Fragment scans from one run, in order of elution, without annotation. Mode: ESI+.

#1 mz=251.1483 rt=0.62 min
(195.1126 100);
(178.1302 33);
(110.0761 20);
(166.0578 13);
(86.0995 11);
(98.0591 9);
(167.1192 9);
(125.0702 9);
(108.0505 9);
(234.9543 9);
(251.1495 8);
(190.1279 7);
(196.1131 7);
(194.9455 7)

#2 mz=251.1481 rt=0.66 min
(195.1121 100);
(167.1197 48);
(110.0695 22);
(196.1130 13);
(234.1160 13);
(234.9555 12);
(130.0887 10);
(120.0470 10);
(247.1068 9);
(134.9386 9);
(205.1318 9);
(83.0517 8);
(86.0876 8);
(98.0588 8)

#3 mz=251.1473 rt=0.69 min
(195.1115 100);
(125.0721 45);
(167.1152 21);
(166.0578 17);
(178.1276 13);
(234.9471 12);
(208.0269 10);
(194.1276 9);
(183.0901 8);
(98.0574 7);
(210.1190 7);
(226.1103 6);
(237.1297 6);
(152.9943 6)

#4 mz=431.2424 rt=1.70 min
(217.1186 100);
(185.0969 12);
(187.1430 12);
(318.1669 9);
(160.1564 7);
(421.2413 7);
(70.0656 6);
(333.1550 6);
(235.0636 6);
(86.0996 6);
(169.1021 6);
(147.0767 6);
(252.0820 5);
(256.1667 5)

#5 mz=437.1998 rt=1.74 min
(203.1006 100);
(136.0775 36);
(207.1085 16);
(70.0637 9);
(164.0764 9);
(232.1313 9);
(291.1678 9);
(199.0703 8);
(183.1423 7);
(312.0875 7);
(213.0945 7);
(166.0828 7);
(209.1320 6);
(244.1306 6)

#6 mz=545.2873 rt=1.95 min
(230.1124 100);
(244.1278 40);
(283.1024 35);
(215.1327 30);
(227.1006 24);
(140.0657 21);
(245.1214 21);
(199.1162 19);
(231.1044 18);
(130.0484 17);
(306.1539 16);
(185.0878 15);
(247.1111 15);
(216.1458 15)

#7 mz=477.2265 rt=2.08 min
(229.1533 100);
(151.0601 68);
(214.0507 41);
(157.0988 32);
(168.0591 31);
(378.1280 22);
(237.1246 21);
(150.0505 20);
(230.1591 17);
(181.0915 13);
(249.0856 12);
(201.1227 12);
(369.2090 10);
(172.0661 10)

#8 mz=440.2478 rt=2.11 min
(212.1015 100);
(211.1420 53);
(213.0898 51);
(196.0624 41);
(184.1093 37);
(327.1667 36);
(230.1148 32);
(195.0746 31);
(183.1484 29);
(167.0795 23);
(343.1956 21);
(229.1519 21);
(171.0809 18);
(116.0711 18)

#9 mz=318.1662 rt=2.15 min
(300.1687 100);
(227.1150 32);
(153.0993 31);
(255.1107 30);
(181.0933 26);
(199.1148 25);
(70.0635 20);
(120.0773 19);
(217.1327 18);
(125.0727 18);
(244.1659 17);
(301.1707 16);
(283.1152 14);
(174.0703 14)

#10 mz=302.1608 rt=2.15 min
(169.1336 100);
(233.1246 60);
(70.0624 58);
(136.0720 52);
(244.1294 36);
(197.1289 33);
(130.0511 31);
(227.1016 28);
(198.1284 22);
(153.1392 21);
(72.0803 17);
(84.0441 17);
(147.0801 17);
(148.0753 14)

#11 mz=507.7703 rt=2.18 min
(217.1167 100);
(314.1714 53);
(266.1206 45);
(363.1761 44);
(474.2169 30);
(237.1177 29);
(246.1227 27);
(155.0920 22);
(327.1524 20);
(346.1526 19);
(166.0578 18);
(191.0809 17);
(345.1647 17);
(473.2232 17)

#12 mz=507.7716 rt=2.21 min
(217.1170 100);
(314.1716 75);
(266.1250 41);
(363.1771 31);
(474.2105 27);
(155.0906 25);
(346.1522 23);
(191.0805 22);
(237.1181 20);
(249.0958 18);
(110.0734 18);
(473.2242 17);
(345.1681 17);
(491.2374 16)

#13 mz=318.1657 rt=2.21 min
(300.1699 100);
(227.1184 42);
(301.1759 29);
(153.0946 22);
(255.1120 18);
(70.0649 15);
(244.1658 15);
(125.0711 13);
(147.1119 13);
(129.1020 10);
(120.0800 10);
(136.0755 9);
(254.1256 9);
(217.1338 9)

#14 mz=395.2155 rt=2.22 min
(155.0908 100);
(266.1234 84);
(110.0719 75);
(217.1159 63);
(70.0649 38);
(249.0955 27);
(183.1495 23);
(220.1091 21);
(300.1431 17);
(328.1431 17);
(339.2013 15);
(211.1421 15);
(226.1095 15);
(209.0906 15)

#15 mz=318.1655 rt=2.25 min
(300.1727 100);
(227.1195 75);
(120.0807 46);
(70.0642 45);
(153.1014 33);
(244.1703 32);
(255.1116 29);
(181.0977 23);
(301.1624 21);
(217.1316 19);
(147.1114 18);
(84.0804 17);
(129.1036 14);
(283.1156 13)

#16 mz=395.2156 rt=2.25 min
(266.1185 100);
(217.1206 71);
(183.1470 57);
(155.0904 52);
(229.1601 35);
(70.0642 35);
(249.1019 33);
(363.1844 30);
(110.0744 29);
(267.1256 28);
(199.1053 27);
(138.0664 22);
(211.1408 20);
(183.0729 19)

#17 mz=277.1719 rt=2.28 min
(183.1488 100);
(211.1442 92);
(70.0646 52);
(147.0763 37);
(169.1326 37);
(244.1289 25);
(227.1022 25);
(86.0945 23);
(130.0528 19);
(84.0439 17);
(264.2033 15);
(98.0597 13);
(197.1291 13);
(198.1327 12)

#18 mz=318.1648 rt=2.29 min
(300.1714 100);
(244.1633 45);
(227.1194 38);
(125.0721 30);
(70.0647 25);
(120.0840 17);
(209.1272 17);
(301.1631 15);
(84.0829 15);
(181.0960 14);
(217.1297 13);
(153.0944 12);
(226.0954 11);
(201.1078 11)

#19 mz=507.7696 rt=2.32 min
(217.1156 100);
(233.0961 40);
(314.1680 38);
(188.0751 34);
(266.1211 26);
(191.0823 26);
(446.2166 26);
(218.1214 26);
(474.2069 25);
(300.1415 23);
(208.1075 23);
(337.6807 21);
(476.2679 19);
(209.0895 19)

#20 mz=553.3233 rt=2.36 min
(244.1282 100);
(230.1133 70);
(211.1429 19);
(183.1483 16);
(245.1179 12);
(213.0948 9);
(70.0662 8);
(231.1169 8);
(229.1476 7);
(86.0990 5);
(325.1867 5);
(169.1357 4);
(440.2505 4);
(147.0724 4)

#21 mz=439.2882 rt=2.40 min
(211.1443 100);
(183.1479 71);
(229.1561 59);
(213.1223 50);
(326.2112 43);
(184.1544 26);
(116.0733 22);
(212.1406 17);
(70.0636 17);
(201.1250 16);
(200.1372 11);
(342.1357 10);
(86.0995 10);
(230.1637 9)

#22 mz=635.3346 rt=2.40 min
(314.1728 100);
(217.1145 30);
(244.1286 26);
(315.1696 25);
(229.1516 13);
(341.1861 13);
(294.1879 9);
(70.0636 8);
(312.0983 8);
(360.2081 7);
(243.1302 7);
(518.2298 7);
(427.2462 6);
(288.1191 6)

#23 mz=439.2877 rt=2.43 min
(229.1551 100);
(183.1489 77);
(211.1442 56);
(70.0652 47);
(326.2031 41);
(327.2031 29);
(214.1295 22);
(230.1621 18);
(86.0944 17);
(275.7685 16);
(213.1288 15);
(332.1620 15);
(158.0657 13);
(151.0766 13)

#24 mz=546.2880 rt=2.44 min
(233.1286 100);
(261.1190 41);
(279.1336 40);
(70.0648 26);
(116.0719 21);
(229.1078 15);
(136.0773 15);
(143.1191 13);
(377.1792 11);
(162.0899 10);
(244.1367 10);
(376.1872 10);
(239.1560 9);
(187.0736 8)

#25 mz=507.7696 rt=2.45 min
(217.1172 100);
(266.1208 48);
(328.1622 30);
(363.1779 29);
(314.1711 29);
(474.2074 18);
(300.1379 17);
(315.1741 16);
(110.0704 15);
(345.1649 14);
(302.1573 13);
(346.1532 12);
(191.0798 11);
(246.1224 11)

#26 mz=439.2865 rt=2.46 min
(183.1473 100);
(229.1555 75);
(326.2086 56);
(211.1412 49);
(70.0629 27);
(327.2109 16);
(195.1111 13);
(286.1100 10);
(296.2386 10);
(212.1446 10);
(393.0900 10);
(325.2168 9);
(156.2040 8);
(230.1626 8)

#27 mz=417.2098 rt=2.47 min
(155.0809 100);
(127.0838 29);
(120.0829 26);
(216.1200 24);
(128.0857 11);
(123.1184 9);
(145.0526 8);
(289.0188 7);
(307.0306 7);
(72.0785 7);
(156.0846 7);
(369.1266 6);
(86.0936 6);
(126.0638 6)

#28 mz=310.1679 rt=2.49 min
(244.1660 100);
(226.1574 31);
(147.1115 28);
(70.0649 24);
(120.0797 24);
(217.1317 19);
(130.0874 18);
(300.1626 13);
(101.1094 11);
(227.1508 9);
(45.9925 7);
(218.1382 7);
(184.0746 6);
(180.0838 6)

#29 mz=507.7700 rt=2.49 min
(314.1730 100);
(217.1174 79);
(266.1254 54);
(474.2128 45);
(328.1819 40);
(238.1246 32);
(110.0723 31);
(235.1176 31);
(155.0921 30);
(213.1222 30);
(237.1149 29);
(346.1575 27);
(345.1627 27);
(208.1096 26)

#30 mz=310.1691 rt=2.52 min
(244.1676 100);
(217.1329 62);
(147.1127 45);
(70.0654 37);
(120.0827 30);
(84.0810 28);
(245.1585 24);
(226.1536 21);
(130.0857 18);
(129.0990 16);
(300.1721 15);
(218.1360 11);
(227.1436 11);
(104.0544 9)

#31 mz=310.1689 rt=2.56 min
(244.1635 100);
(147.1130 54);
(120.0814 41);
(70.0650 35);
(217.1351 34);
(226.1561 19);
(300.1700 19);
(209.1295 18);
(84.0795 18);
(129.1044 16);
(130.0869 14);
(245.1549 14);
(104.0515 13);
(227.1365 9)

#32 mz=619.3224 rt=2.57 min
(244.1649 100);
(217.1315 51);
(376.1673 41);
(201.1067 24);
(619.3260 23);
(229.1021 17);
(226.1604 16);
(391.2293 15);
(147.1101 14);
(211.1366 14);
(181.0933 14);
(120.0820 14);
(360.1877 13);
(245.1419 12)

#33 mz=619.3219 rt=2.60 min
(244.1654 100);
(619.3228 31);
(245.1667 30);
(391.2373 26);
(376.1689 24);
(226.1515 17);
(229.0975 17);
(217.1288 15);
(120.0806 14);
(358.1568 12);
(488.2964 11);
(392.2361 11);
(341.1786 9);
(130.0872 9)

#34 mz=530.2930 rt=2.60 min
(229.1527 100);
(155.0807 34);
(230.1521 22);
(302.1450 22);
(341.1433 15);
(127.0809 13);
(286.1667 12);
(383.2270 11);
(217.1366 11);
(465.2154 10);
(397.2126 10);
(120.0801 10);
(175.0892 8);
(431.6914 8)

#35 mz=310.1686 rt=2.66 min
(244.1654 100);
(120.0805 80);
(217.1307 75);
(84.0816 56);
(104.0524 38);
(226.1550 35);
(300.1651 34);
(147.1122 33);
(70.0659 30);
(129.1033 25);
(130.0887 21);
(245.1661 21);
(194.1363 15);
(227.1400 14)

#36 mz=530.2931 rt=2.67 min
(229.1569 100);
(155.0812 39);
(217.1351 22);
(127.0870 21);
(230.1559 19);
(383.2377 16);
(286.1712 15);
(245.1266 14);
(274.1545 9);
(120.0819 8);
(183.1447 7);
(494.2373 7);
(87.0423 7);
(102.0666 7)

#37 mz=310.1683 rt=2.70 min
(244.1661 100);
(217.1336 44);
(120.0798 29);
(70.0634 26);
(147.1123 21);
(245.1609 15);
(218.1427 14);
(301.1692 11);
(221.1251 11);
(259.1229 10);
(125.0637 9);
(226.1669 9);
(181.1288 8);
(192.0460 8)

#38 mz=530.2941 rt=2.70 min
(229.1546 100);
(155.0796 31);
(286.1703 23);
(217.1320 22);
(127.0831 18);
(383.2286 18);
(245.1270 13);
(230.1553 9);
(302.1486 9);
(120.0760 7);
(128.0827 7);
(246.1391 7);
(270.1445 7);
(287.1733 6)

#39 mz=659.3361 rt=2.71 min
(344.1810 100);
(169.0948 48);
(227.1024 41);
(229.1263 23);
(491.2545 17);
(345.1854 13);
(217.1359 12);
(141.1037 12);
(199.1018 11);
(247.1235 11);
(659.3356 10);
(183.1095 10);
(228.0985 9);
(245.1207 9)

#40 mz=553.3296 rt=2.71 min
(326.2077 100);
(229.1529 64);
(327.2097 28);
(211.1457 27);
(230.1612 22);
(439.1927 14);
(200.1445 9);
(344.1837 9);
(440.2025 8);
(292.1308 8);
(129.0946 8);
(305.1440 8);
(313.1798 7);
(325.1908 7)

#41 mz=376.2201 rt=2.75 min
(229.1561 100);
(120.0822 60);
(183.1417 15);
(230.1546 14);
(166.0987 11);
(147.1149 8);
(210.1742 8);
(217.1375 8);
(70.0688 7);
(121.0827 7);
(203.0714 7);
(244.1496 7);
(259.1331 7);
(211.1086 7)

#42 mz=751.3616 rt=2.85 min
(489.2329 100);
(263.1344 55);
(360.1931 49);
(197.1298 35);
(233.1305 34);
(326.1746 34);
(169.1327 28);
(588.3028 22);
(261.1238 21);
(490.2325 20);
(136.0761 15);
(751.3710 14);
(264.1411 13);
(227.1066 13)

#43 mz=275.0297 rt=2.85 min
(275.0285 100);
(123.0150 15);
(273.2100 8);
(123.1111 6);
(184.0572 6);
(265.0563 6);
(200.0601 5);
(233.9988 5);
(258.1584 5);
(226.0430 5);
(234.9456 5);
(121.0897 5);
(105.0633 4);
(139.0310 4)

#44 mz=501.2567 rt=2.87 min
(230.1136 100);
(213.0868 20);
(136.0739 19);
(155.0800 19);
(183.1481 17);
(252.1373 15);
(301.1930 14);
(245.1293 12);
(337.2238 11);
(204.1426 11);
(261.1238 11);
(229.0926 10);
(233.1292 9);
(484.2837 9)

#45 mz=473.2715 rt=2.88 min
(229.1526 100);
(217.1321 33);
(230.1592 18);
(287.0163 10);
(211.1329 8);
(196.0595 7);
(449.6883 7);
(167.1520 7);
(245.1267 6);
(294.1549 6);
(340.2260 6);
(268.0954 6);
(120.0820 6);
(205.0406 6)

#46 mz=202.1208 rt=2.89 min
(159.0663 100);
(202.1228 59);
(160.0715 30);
(158.0576 18);
(130.0648 12);
(172.0805 9);
(146.0578 6);
(83.0573 5);
(184.0746 5);
(187.0529 5);
(147.0687 4);
(161.0770 4);
(120.0470 4);
(162.0492 4)

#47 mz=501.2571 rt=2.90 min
(230.1139 100);
(337.2213 35);
(155.0808 30);
(183.1493 28);
(252.1360 26);
(213.0882 24);
(136.0762 22);
(233.1282 21);
(217.1320 19);
(70.0641 16);
(120.0821 15);
(261.1232 14);
(301.1957 12);
(204.1385 11)

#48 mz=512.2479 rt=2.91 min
(136.0739 100);
(217.1328 53);
(245.1272 33);
(359.2042 26);
(233.1312 24);
(506.2705 23);
(156.0847 22);
(261.1234 22);
(230.1114 22);
(292.1254 21);
(365.2184 18);
(171.0920 14);
(162.0981 13);
(383.6893 13)

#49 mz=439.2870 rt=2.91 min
(229.1528 100);
(326.2121 77);
(183.1482 38);
(211.1441 30);
(230.1654 25);
(289.0111 17);
(327.2056 16);
(254.1438 14);
(202.9378 10);
(116.0720 10);
(217.1061 9);
(201.1258 9);
(195.1059 9);
(338.1837 9)

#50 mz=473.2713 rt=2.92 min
(229.1532 100);
(217.1310 42);
(70.0632 29);
(245.1300 13);
(120.0821 12);
(376.2208 9);
(218.1404 8);
(116.0720 7);
(230.1520 7);
(342.0866 7);
(360.1843 7);
(240.1035 6);
(263.1405 6);
(260.1710 5)

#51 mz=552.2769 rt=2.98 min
(552.2794 100);
(439.1928 70);
(211.1400 32);
(440.1935 29);
(229.1510 27);
(230.1635 18);
(343.1423 17);
(324.1325 14);
(296.1328 12);
(470.4274 12);
(313.1913 11);
(151.0766 11);
(358.1508 11);
(238.1221 10)

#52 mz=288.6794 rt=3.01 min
(110.0721 100);
(178.1311 86);
(223.1545 45);
(111.0732 18);
(251.1496 17);
(95.0604 14);
(224.1514 12);
(159.0690 12);
(179.1321 12);
(70.0604 11);
(206.1302 11);
(161.1012 10);
(83.0532 10);
(84.0360 10)

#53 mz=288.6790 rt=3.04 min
(110.0714 100);
(223.1545 56);
(178.1311 52);
(70.0645 19);
(251.1483 19);
(95.0588 13);
(93.0431 9);
(86.0952 9);
(159.0688 8);
(116.0687 6);
(175.0386 6);
(96.0688 6);
(172.0743 6);
(84.0769 5)

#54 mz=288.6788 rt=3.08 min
(110.0711 100);
(223.1550 76);
(178.1332 69);
(70.0648 33);
(251.1486 30);
(116.0692 21);
(206.1228 12);
(224.1651 11);
(252.1524 10);
(111.0704 10);
(98.0565 9);
(257.1773 8);
(207.1361 8);
(270.1893 7)

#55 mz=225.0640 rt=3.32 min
(179.0580 100);
(207.0540 54);
(152.0515 22);
(178.0339 17);
(180.0690 16);
(105.1222 10);
(209.0815 10);
(168.0845 9);
(181.0774 8);
(207.9900 8);
(223.0249 8);
(171.0559 7);
(208.0544 7);
(153.0415 6)

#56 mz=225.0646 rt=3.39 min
(179.0606 100);
(207.0553 39);
(180.0649 17);
(225.0633 12);
(152.0481 11);
(208.0560 7);
(197.0703 6);
(153.0479 4);
(181.0667 2);
(170.0589 2);
(178.0387 2);
(198.0696 2);
(171.0597 2);
(130.0451 1)

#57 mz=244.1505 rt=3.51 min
(159.0672 100);
(158.0590 93);
(160.0672 53);
(172.0739 53);
(175.0611 47);
(212.1080 46);
(186.0571 30);
(185.0877 28);
(183.0641 23);
(173.0824 21);
(197.1052 21);
(196.0683 20);
(102.0408 18);
(146.0577 18)

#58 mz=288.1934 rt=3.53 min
(270.1886 100);
(288.1952 58);
(159.0690 32);
(198.0914 18);
(286.1855 18);
(175.0605 16);
(174.0445 15);
(183.0636 15);
(176.0735 12);
(172.0722 11);
(188.0710 11);
(173.0775 9);
(204.1100 9);
(110.0737 8)

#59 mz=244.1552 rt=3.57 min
(159.0680 100);
(184.0703 93);
(172.0782 71);
(175.0610 51);
(173.0790 33);
(242.1565 31);
(185.0788 30);
(118.0647 29);
(174.0783 26);
(201.1251 26);
(129.0654 25);
(203.1006 25);
(105.0305 24);
(197.0868 21)

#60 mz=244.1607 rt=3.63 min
(159.0687 100);
(172.0728 26);
(242.1563 24);
(184.0771 23);
(173.0794 14);
(186.0624 13);
(147.0688 12);
(170.0571 12);
(160.0709 11);
(185.0784 11);
(132.0445 8);
(133.0499 7);
(175.0620 7);
(201.0715 7)

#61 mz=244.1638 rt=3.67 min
(244.1675 100);
(159.0664 59);
(146.0623 15);
(172.0774 13);
(175.0556 12);
(184.0795 10);
(185.0792 8);
(145.0535 7);
(160.0732 7);
(186.0793 7);
(147.0610 6);
(242.1630 5);
(173.0747 5);
(174.0666 5)

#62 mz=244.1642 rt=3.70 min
(244.1648 100);
(159.0661 62);
(184.0765 26);
(160.0686 17);
(172.0716 13);
(175.0575 12);
(242.1553 11);
(176.0657 10);
(147.0662 10);
(173.0792 9);
(174.0575 9);
(146.0565 9);
(168.0761 7);
(158.0655 6)

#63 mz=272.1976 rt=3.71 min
(272.2000 100);
(159.0677 30);
(184.0744 27);
(270.1836 20);
(186.0891 18);
(185.0836 17);
(172.0800 12);
(173.0813 12);
(188.0653 9);
(175.0639 8);
(150.0596 6);
(101.0389 6);
(116.0524 6);
(162.0491 5)

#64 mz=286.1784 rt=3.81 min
(286.1780 100);
(172.0728 86);
(159.0663 72);
(198.0929 58);
(270.1858 52);
(175.0627 47);
(186.0583 28);
(184.0730 26);
(158.0576 22);
(189.0808 22);
(240.1464 17);
(199.0963 16);
(173.0781 15);
(160.0754 14)

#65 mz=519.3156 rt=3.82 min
(260.1638 100);
(261.1626 22);
(258.1506 11);
(159.0770 10);
(190.1164 8);
(217.1152 8);
(162.0492 6);
(207.9532 6);
(338.3825 5);
(262.1691 5);
(186.0516 4);
(245.1667 4);
(421.2272 4);
(355.2013 4)

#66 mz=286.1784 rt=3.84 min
(286.1790 100);
(184.0723 57);
(159.0683 57);
(198.0916 52);
(172.0768 32);
(270.1834 31);
(199.0968 30);
(160.0738 24);
(188.0742 19);
(162.0555 17);
(158.0602 16);
(175.0605 14);
(186.0846 14);
(212.1045 14)

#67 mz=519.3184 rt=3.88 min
(260.1652 100);
(261.1636 34);
(262.1691 10);
(159.0770 6);
(186.0865 5);
(258.1488 5);
(162.0492 5);
(353.1980 4);
(259.1584 4);
(214.1761 4);
(222.1596 3);
(227.0986 3);
(180.8631 3);
(390.8687 3)

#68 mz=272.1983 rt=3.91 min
(272.2002 100);
(270.1854 54);
(159.0678 47);
(184.0751 35);
(185.0818 22);
(172.0762 18);
(175.0627 13);
(173.0786 7);
(186.0919 7);
(160.0712 7);
(198.0907 3);
(183.0788 3);
(226.0431 3);
(200.0839 2)

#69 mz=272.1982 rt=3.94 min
(272.1988 100);
(270.1844 46);
(159.0675 42);
(184.0758 31);
(185.0799 21);
(172.0753 21);
(160.0750 10);
(186.0881 9);
(168.0775 5);
(175.0627 4);
(198.0879 4);
(188.0706 3);
(199.1025 2);
(144.0694 2)

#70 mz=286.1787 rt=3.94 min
(286.1797 100);
(159.0672 59);
(198.0898 47);
(184.0760 45);
(175.0640 26);
(162.0542 20);
(172.0774 17);
(158.0572 13);
(185.0774 13);
(199.0964 13);
(174.0565 13);
(200.0714 12);
(212.1014 12);
(183.0701 11)

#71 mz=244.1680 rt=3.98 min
(244.1704 100);
(159.0682 55);
(172.0760 27);
(184.0743 20);
(242.1541 12);
(160.0740 9);
(185.0832 9);
(168.0800 4);
(186.0639 3);
(173.0829 3);
(158.0614 2);
(169.0779 2);
(93.0538 2);
(130.0621 2)

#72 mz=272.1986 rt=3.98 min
(272.1999 100);
(184.0750 36);
(270.1851 34);
(159.0691 32);
(172.0764 16);
(185.0806 12);
(173.0810 9);
(186.0875 5);
(198.0876 4);
(160.0715 3);
(175.0544 3);
(169.0862 3);
(161.0745 2);
(212.1105 2)

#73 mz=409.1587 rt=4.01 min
(210.0916 100);
(119.0785 88);
(362.0946 83);
(323.0712 76);
(111.0460 73);
(287.2436 71);
(261.2209 66);
(213.1236 63);
(315.1124 63);
(276.1606 59);
(245.0475 56);
(360.1444 54);
(143.0006 51);
(244.8180 51)

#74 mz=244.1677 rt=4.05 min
(244.1684 100);
(159.0654 57);
(186.0590 24);
(173.0788 15);
(172.0715 15);
(158.0660 11);
(145.0482 6);
(175.0506 6);
(200.0697 6);
(185.0796 5);
(242.1526 4);
(160.0714 4);
(187.0590 3)

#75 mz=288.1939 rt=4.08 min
(288.1964 100);
(286.1812 36);
(159.0645 30);
(175.0635 27);
(198.0906 20);
(172.0753 16);
(184.0705 15);
(147.0668 9);
(188.0755 8);
(186.0847 6);
(158.0614 6);
(160.0709 6);
(199.0994 6);
(183.0652 4)

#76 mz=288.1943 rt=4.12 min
(288.1956 100);
(159.0676 37);
(286.1809 34);
(172.0752 23);
(186.0880 15);
(198.0877 14);
(184.0767 13);
(175.0611 11);
(162.0552 10);
(158.0599 8);
(176.0681 7);
(183.0673 6);
(160.0717 6);
(189.0749 6)

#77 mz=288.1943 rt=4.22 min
(288.1968 100);
(286.1788 45);
(159.0669 38);
(184.0758 29);
(175.0630 20);
(198.0896 16);
(172.0732 11);
(162.0546 9);
(176.0695 8);
(186.0869 7);
(183.0679 7);
(200.0987 7);
(185.0810 7);
(226.1223 6)

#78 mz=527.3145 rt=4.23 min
(270.1837 100);
(272.2039 27);
(527.3190 19);
(271.1974 16);
(357.1955 13);
(261.1632 12);
(211.1512 11);
(483.2884 9);
(418.1326 9);
(260.1623 8);
(185.0792 8);
(268.1637 7);
(358.2118 7);
(381.2697 7)

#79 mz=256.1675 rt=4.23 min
(175.0618 100);
(186.0552 99);
(147.0667 23);
(146.0569 19);
(200.0694 15);
(143.0690 13);
(188.0714 13);
(159.0645 12);
(174.0562 10);
(185.0787 9);
(184.9405 9);
(201.0804 7);
(234.9403 7);
(158.0608 6)

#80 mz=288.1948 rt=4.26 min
(288.1961 100);
(286.1807 51);
(159.0675 39);
(198.0911 30);
(184.0743 25);
(172.0767 24);
(175.0638 18);
(162.0564 14);
(185.0835 11);
(158.0596 11);
(188.0714 11);
(186.0800 11);
(176.0685 8);
(183.0696 8)

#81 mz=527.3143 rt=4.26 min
(270.1870 100);
(272.1989 41);
(527.3176 27);
(381.2585 26);
(271.1890 21);
(357.1927 12);
(519.2755 10);
(153.1207 9);
(406.1509 9);
(260.1667 8);
(229.1496 8);
(199.1511 7);
(436.1407 7);
(169.0531 7)

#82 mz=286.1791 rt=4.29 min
(286.1817 100);
(159.0678 76);
(198.0897 47);
(184.0747 43);
(175.0628 30);
(172.0746 22);
(158.0594 18);
(162.0553 17);
(186.0690 14);
(183.0691 13);
(199.0954 13);
(176.0691 11);
(185.0819 11);
(188.0712 11)

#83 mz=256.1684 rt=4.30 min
(186.0559 100);
(175.0630 59);
(159.0697 44);
(184.0747 36);
(172.0730 29);
(188.0692 28);
(147.0683 26);
(146.0605 25);
(185.0807 14);
(200.0706 11);
(202.0832 10);
(201.0747 10);
(176.0635 8);
(152.9946 8)

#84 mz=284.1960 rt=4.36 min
(198.0917 100);
(184.0746 65);
(159.0681 47);
(172.0765 34);
(186.0598 32);
(158.0585 23);
(183.0691 21);
(175.0625 19);
(226.1226 19);
(212.1091 18);
(160.0715 16);
(188.0725 14);
(240.1370 13);
(284.1950 12)

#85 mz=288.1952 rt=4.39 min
(288.1965 100);
(159.0677 49);
(286.1792 34);
(198.0909 19);
(184.0756 18);
(175.0621 16);
(186.0828 12);
(172.0755 10);
(162.0544 10);
(158.0588 9);
(183.0684 7);
(188.0705 6);
(176.0682 5);
(160.0716 5)

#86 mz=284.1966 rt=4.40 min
(184.0756 100);
(198.0894 90);
(159.0683 74);
(186.0558 50);
(172.0764 45);
(175.0625 35);
(284.1996 31);
(146.0591 29);
(240.1383 22);
(160.0733 20);
(183.0683 19);
(162.0538 17);
(199.0935 16);
(212.1062 15)

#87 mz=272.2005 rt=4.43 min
(272.2009 100);
(270.1861 40);
(159.0675 39);
(184.0754 29);
(172.0750 22);
(185.0817 14);
(186.0869 7);
(173.0803 5);
(160.0715 5);
(168.0797 4);
(198.0900 3);
(175.0621 3);
(158.0575 2);
(200.1059 1)

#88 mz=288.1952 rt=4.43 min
(288.1964 100);
(159.0666 32);
(286.1789 25);
(175.0614 18);
(198.0890 12);
(184.0727 11);
(172.0735 10);
(186.0864 9);
(162.0526 8);
(158.0595 7);
(160.0703 5);
(176.0652 4);
(188.0702 4);
(199.0947 4)

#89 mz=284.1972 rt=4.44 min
(184.0749 100);
(198.0908 87);
(159.0667 73);
(172.0761 33);
(158.0612 33);
(183.0664 25);
(175.0609 23);
(284.1996 23);
(186.0600 22);
(162.0553 22);
(160.0745 20);
(146.0569 18);
(185.0841 18);
(226.1227 16)

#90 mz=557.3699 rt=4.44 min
(272.2023 100);
(270.1841 92);
(288.1971 59);
(286.1792 59);
(273.2056 18);
(271.1892 17);
(289.1968 11);
(274.1991 8);
(284.1963 7);
(424.4902 6);
(198.0993 5);
(188.0738 5);
(163.0566 5);
(287.1811 5)

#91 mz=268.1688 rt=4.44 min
(184.0759 100);
(185.0826 40);
(159.0675 21);
(172.0747 18);
(198.0897 13);
(186.0906 11);
(168.0803 11);
(160.0730 4);
(173.0817 3);
(170.0604 3);
(158.0625 2);
(212.1056 2);
(182.0971 1);
(183.0671 1)

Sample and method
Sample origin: Pseudomonas aeruginosa
MS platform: microTOF LC
Preparation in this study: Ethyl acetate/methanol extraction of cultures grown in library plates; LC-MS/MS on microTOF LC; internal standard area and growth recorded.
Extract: ethyl acetate/methanol
Strain: PA14
Genotype: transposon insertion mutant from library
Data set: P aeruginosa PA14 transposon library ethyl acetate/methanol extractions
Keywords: proteomics
